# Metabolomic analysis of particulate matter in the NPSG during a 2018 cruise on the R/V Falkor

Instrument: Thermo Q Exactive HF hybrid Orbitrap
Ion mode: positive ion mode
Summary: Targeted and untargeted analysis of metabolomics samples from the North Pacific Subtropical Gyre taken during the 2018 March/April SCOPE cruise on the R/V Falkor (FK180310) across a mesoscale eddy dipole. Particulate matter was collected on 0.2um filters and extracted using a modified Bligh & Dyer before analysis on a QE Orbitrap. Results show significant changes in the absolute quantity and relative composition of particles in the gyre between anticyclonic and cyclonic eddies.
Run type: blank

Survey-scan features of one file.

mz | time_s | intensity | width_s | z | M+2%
606.294 | 1240 | 1.8e5 | 14 | - | -
529.357 | 1241 | 2.4e5 | 14 | - | -
532.834 | 1241 | 2.0e5 | 40 | - | -
235.849 | 1241 | 1.6e5 | 30 | - | -
805.259 | 1241 | 1.4e5 | 6 | - | -
730.294 | 1241 | 2.3e5 | 25 | - | -
560.797 | 1241 | 2.1e5 | 16 | - | -
809.298 | 1241 | 2.0e5 | 8 | - | -
142.966 | 1241 | 1.3e5 | 10 | - | -
805.759 | 1242 | 2.8e5 | 33 | - | -
779.770 | 1242 | 1.7e5 | 11 | - | -
538.814 | 1242 | 1.7e5 | 8 | - | -
708.813 | 1243 | 2.8e5 | 25 | - | -
549.367 | 1243 | 2.6e5 | 16 | - | -
767.309 | 1243 | 1.5e5 | 6 | - | -
610.803 | 1243 | 1.4e5 | 8 | - | -
442.862 | 1243 | 1.3e5 | 8 | - | -
719.303 | 1244 | 2.9e5 | 33 | - | -
695.788 | 1244 | 2.4e5 | 44 | - | -
616.815 | 1244 | 2.0e5 | 36 | - | -
694.317 | 1244 | 1.7e5 | 5 | - | -
803.284 | 1245 | 2.5e5 | 39 | - | -
447.348 | 1245 | 2.0e5 | 17 | - | -
765.741 | 1245 | 1.8e5 | 13 | - | -
790.823 | 1245 | 1.6e5 | 9 | - | -
748.771 | 1245 | 1.6e5 | 5 | - | -
475.874 | 1246 | 2.8e5 | 33 | - | -
83.038 | 1246 | 1.8e5 | 21 | - | -
443.840 | 1247 | 2.0e5 | 22 | - | -
697.822 | 1248 | 2.8e5 | 37 | - | -
359.922 | 1248 | 2.7e5 | 64 | - | -
696.852 | 1248 | 2.4e5 | 76 | - | -
802.819 | 1248 | 2.0e5 | 64 | - | -
64.987 | 1248 | 1.8e5 | 16 | - | -
825.268 | 1248 | 1.7e5 | 11 | - | -
633.784 | 1248 | 1.6e5 | 39 | - | -
692.750 | 1248 | 1.6e5 | 7 | - | -
863.752 | 1248 | 1.5e5 | 7 | - | -
700.798 | 1248 | 2.2e5 | 28 | - | -
736.810 | 1248 | 2.1e5 | 7 | - | -
128.876 | 1248 | 1.3e5 | 5 | - | -
759.762 | 1249 | 1.8e5 | 5 | - | -
518.367 | 1249 | 1.8e5 | 6 | - | -
863.814 | 1249 | 1.6e5 | 14 | - | -
80.980 | 1249 | 1.1e5 | 6 | - | -
474.841 | 1250 | 2.6e5 | 12 | - | -
683.327 | 1250 | 1.6e5 | 8 | - | -
717.771 | 1251 | 3.0e5 | 26 | - | -
876.276 | 1251 | 2.3e5 | 50 | - | -
750.803 | 1251 | 1.9e5 | 11 | - | -
216.086 | 1251 | 1.7e5 | 4 | - | -
706.778 | 1252 | 2.6e5 | 38 | - | -
444.873 | 1252 | 1.9e5 | 4 | - | -
851.290 | 1252 | 1.9e5 | 11 | - | -
677.774 | 1252 | 1.2e5 | 15 | - | -
677.312 | 1253 | 2.9e5 | 38 | - | -
779.770 | 1253 | 2.3e5 | 23 | - | -
652.826 | 1253 | 1.9e5 | 18 | - | -
646.812 | 1253 | 1.3e5 | 7 | - | -
160.965 | 1254 | 1.4e5 | 14 | - | -
626.300 | 1254 | 1.4e5 | 9 | - | -
852.761 | 1255 | 2.9e5 | 19 | - | -
809.300 | 1255 | 1.8e5 | 15 | - | -
697.760 | 1255 | 1.5e5 | 10 | - | -
839.800 | 1255 | 2.3e5 | 27 | - | -
778.299 | 1255 | 2.0e5 | 26 | 2 | -
883.761 | 1256 | 2.2e5 | 18 | - | -
881.790 | 1256 | 1.7e5 | 8 | - | -
442.862 | 1256 | 1.7e5 | 11 | - | -
615.310 | 1256 | 1.6e5 | 7 | - | -
705.310 | 1256 | 1.3e5 | 6 | - | -
748.832 | 1256 | 1.3e5 | 9 | - | -
613.779 | 1257 | 2.8e5 | 11 | - | -
821.761 | 1257 | 2.4e5 | 14 | - | -
653.797 | 1257 | 2.4e5 | 13 | - | -
694.318 | 1257 | 2.3e5 | 22 | - | -
560.798 | 1257 | 2.0e5 | 6 | - | -
683.327 | 1257 | 1.8e5 | 12 | - | -
463.851 | 1257 | 1.7e5 | 13 | - | -
338.341 | 1257 | 1.4e5 | 11 | - | -
141.001 | 1257 | 1.3e5 | 7 | - | -
382.866 | 1258 | 2.0e5 | 13 | - | -
213.939 | 1258 | 1.6e5 | 15 | - | -
234.077 | 1258 | 1.5e5 | 11 | - | -
644.780 | 1258 | 1.5e5 | 8 | - | -
737.780 | 1259 | 2.3e5 | 23 | - | -
686.766 | 1259 | 2.2e5 | 13 | - | -
610.803 | 1259 | 1.7e5 | 39 | - | -
866.725 | 1260 | 2.1e5 | 11 | - | -
128.846 | 1260 | 1.8e5 | 31 | - | -
525.851 | 1261 | 2.5e5 | 38 | - | -
334.864 | 1262 | 1.5e5 | 7 | - | -
675.780 | 1263 | 3.0e5 | 21 | - | -
768.779 | 1263 | 2.8e5 | 44 | - | -
73.532 | 1263 | 2.0e5 | 53 | - | -
91.543 | 1263 | 1.4e5 | 4 | - | -
105.043 | 1263 | 2.3e5 | 14 | - | -
531.835 | 1263 | 1.6e5 | 6 | - | -
587.851 | 1263 | 1.5e5 | 27 | - | -
248.931 | 1263 | 1.3e5 | 8 | - | -
113.107 | 1263 | 1.3e5 | 9 | - | -
883.761 | 1265 | 2.1e5 | 5 | - | -
842.710 | 1266 | 3.0e5 | 16 | - | -
555.820 | 1266 | 2.9e5 | 14 | - | -
736.807 | 1266 | 2.8e5 | 4 | - | -
683.826 | 1266 | 2.0e5 | 33 | - | -
878.786 | 1266 | 2.0e5 | 20 | - | -
736.308 | 1266 | 1.9e5 | 33 | - | -
391.284 | 1266 | 1.7e5 | 34 | - | -
560.800 | 1266 | 1.6e5 | 14 | - | -
708.757 | 1267 | 2.6e5 | 17 | - | -
869.767 | 1267 | 2.5e5 | 20 | - | -
807.766 | 1267 | 2.4e5 | 12 | - | -
443.839 | 1267 | 2.3e5 | 17 | - | -
714.739 | 1267 | 2.3e5 | 20 | - | -
432.847 | 1267 | 1.9e5 | 33 | - | -
610.775 | 1267 | 1.9e5 | 26 | - | -
625.804 | 1267 | 1.7e5 | 10 | - | -
410.850 | 1267 | 1.5e5 | 8 | - | -
854.739 | 1267 | 1.4e5 | 13 | - | -
734.805 | 1267 | 1.4e5 | 17 | - | -
646.757 | 1268 | 2.8e5 | 17 | - | -
767.309 | 1268 | 2.5e5 | 20 | - | -
649.823 | 1268 | 2.4e5 | 19 | - | -
723.784 | 1268 | 2.4e5 | 14 | - | -
60.045 | 1268 | 2.4e5 | 31 | - | -
860.747 | 1268 | 2.3e5 | 27 | - | -
485.830 | 1268 | 2.2e5 | 71 | - | -
610.336 | 1268 | 2.1e5 | 6 | - | -
721.812 | 1268 | 2.0e5 | 19 | - | -
801.751 | 1268 | 2.0e5 | 11 | - | -
730.741 | 1268 | 1.9e5 | 20 | - | -
565.842 | 1268 | 1.8e5 | 25 | - | -
638.776 | 1268 | 1.8e5 | 25 | - | -
438.865 | 1268 | 1.8e5 | 33 | - | -
494.851 | 1268 | 1.6e5 | 34 | - | -
374.867 | 1268 | 1.3e5 | 16 | - | -
138.919 | 1269 | 3.0e5 | 17 | - | -
832.757 | 1269 | 2.9e5 | 26 | - | -
796.775 | 1269 | 2.5e5 | 19 | - | -
209.973 | 1269 | 1.9e5 | 11 | - | -
613.780 | 1269 | 1.8e5 | 8 | - | -
703.774 | 1269 | 1.2e5 | 9 | - | -
606.829 | 1270 | 2.8e5 | 14 | - | -
637.830 | 1270 | 2.6e5 | 12 | - | -
575.829 | 1270 | 2.5e5 | 16 | - | -
90.526 | 1270 | 2.5e5 | 28 | - | -
557.790 | 1270 | 2.3e5 | 19 | - | -
762.770 | 1270 | 2.1e5 | 6 | - | -
504.811 | 1270 | 2.0e5 | 24 | - | -
679.821 | 1270 | 2.0e5 | 18 | - | -
562.774 | 1270 | 2.0e5 | 5 | - | -
96.928 | 1270 | 1.9e5 | 27 | - | -
227.311 | 1270 | 1.9e5 | 22 | - | -
430.822 | 1270 | 1.7e5 | 20 | - | -
619.791 | 1270 | 1.6e5 | 14 | - | -
482.856 | 1270 | 1.6e5 | 7 | - | -
628.811 | 1270 | 3.0e5 | 12 | - | -
540.794 | 1270 | 2.6e5 | 18 | - | -
765.776 | 1270 | 2.2e5 | 13 | - | -
624.750 | 1270 | 2.2e5 | 13 | - | -
624.776 | 1270 | 2.1e5 | 20 | - | -
314.892 | 1270 | 2.1e5 | 11 | - | -
597.811 | 1270 | 2.1e5 | 18 | - | -
83.536 | 1270 | 2.0e5 | 19 | - | -
820.790 | 1270 | 1.6e5 | 10 | - | -
282.840 | 1270 | 1.4e5 | 21 | - | -
752.721 | 1270 | 1.1e5 | 9 | - | -
712.793 | 1271 | 3.0e5 | 21 | - | -
858.776 | 1271 | 2.7e5 | 9 | - | -
835.762 | 1271 | 2.1e5 | 16 | - | -
83.038 | 1271 | 1.9e5 | 16 | - | -
414.821 | 1271 | 1.8e5 | 19 | - | -
577.801 | 1271 | 1.7e5 | 10 | - | -
570.785 | 1271 | 1.5e5 | 21 | - | -
782.738 | 1271 | 1.3e5 | 13 | - | -
639.802 | 1272 | 2.6e5 | 12 | - | -
770.756 | 1272 | 2.5e5 | 15 | - | -
668.736 | 1272 | 2.4e5 | 20 | - | -
690.722 | 1272 | 2.3e5 | 11 | - | -
482.817 | 1272 | 2.0e5 | 20 | - | -
736.808 | 1272 | 1.4e5 | 7 | - | -
308.856 | 1273 | 2.8e5 | 19 | - | -
566.838 | 1273 | 2.2e5 | 21 | - | -
602.757 | 1273 | 1.9e5 | 15 | - | -
481.820 | 1273 | 1.9e5 | 22 | - | -
513.829 | 1273 | 1.5e5 | 9 | - | -
588.781 | 1273 | 1.5e5 | 18 | - | -
734.773 | 1273 | 1.2e5 | 11 | - | -
494.768 | 1273 | 9.9e4 | 7 | - | -
376.852 | 1274 | 2.3e5 | 29 | - | -
100.076 | 1274 | 2.2e5 | 60 | - | -
520.811 | 1274 | 1.7e5 | 21 | - | -
91.543 | 1274 | 1.4e5 | 16 | - | -
870.704 | 1274 | 1.0e5 | 4 | - | -
763.802 | 1275 | 1.7e5 | 11 | - | -
88.076 | 1275 | 1.7e5 | 27 | - | -
547.791 | 1275 | 1.6e5 | 15 | - | -
481.860 | 1275 | 1.6e5 | 14 | - | -
671.805 | 1275 | 1.5e5 | 27 | - | -
